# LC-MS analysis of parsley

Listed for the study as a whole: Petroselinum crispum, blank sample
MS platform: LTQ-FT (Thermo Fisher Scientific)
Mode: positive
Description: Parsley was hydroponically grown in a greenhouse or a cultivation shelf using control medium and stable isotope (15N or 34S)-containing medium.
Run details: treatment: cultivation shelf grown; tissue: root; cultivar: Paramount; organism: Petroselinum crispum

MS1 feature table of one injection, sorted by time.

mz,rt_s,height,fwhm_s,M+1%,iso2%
596.2655,3622,4.1e4,46,-,-
796.2915,3627,5.0e4,24,26,-
973.5037,3627,2.6e4,13,35,11
505.6701,3633,2.2e4,16,38,-
712.3609,3635,3.4e4,13,26,3
724.3250,3635,1.9e4,16,25,-
772.2974,3638,1.0e5,24,33,3
782.3121,3638,7.3e4,16,27,4
439.2807,3643,1.1e5,18,21,1
598.2805,3643,6.9e4,18,20,3
626.2753,3643,6.6e4,18,21,-
449.3382,3643,4.7e4,13,14,-
575.3084,3648,7.2e4,16,22,2
830.3334,3651,2.2e4,16,22,-
564.2384,3653,6.6e4,18,23,-
582.2852,3653,5.0e4,13,22,-
600.2423,3653,1.7e4,18,25,5
578.2545,3661,2.2e4,16,29,-
577.2407,3664,1.9e4,13,-,-
596.2650,3667,7.0e4,44,22,-
796.2919,3669,2.3e4,46,28,-
741.2860,3677,3.6e4,18,24,-
725.2915,3680,6.9e4,15,30,4
712.3616,3682,3.6e4,13,20,4
724.3253,3682,2.9e4,15,19,4
681.2827,3682,1.8e4,18,25,6
598.2812,3687,4.5e4,15,19,-
439.2451,3687,3.2e4,12,14,-
699.3039,3687,2.2e4,15,21,6
740.2725,3690,2.0e4,18,-,-
757.3349,3690,1.6e4,12,24,-
351.2649,3695,5.2e4,12,13,-
782.3127,3695,4.7e4,13,26,4
594.2498,3695,3.0e4,18,22,-
670.3023,3697,8.0e4,15,27,3
468.2063,3697,6.2e4,18,16,2
626.2762,3705,1.1e5,15,26,2
405.2411,3713,4.4e4,14,17,-
640.2964,3713,1.9e4,14,-,-
421.2729,3715,1.0e5,9,15,-
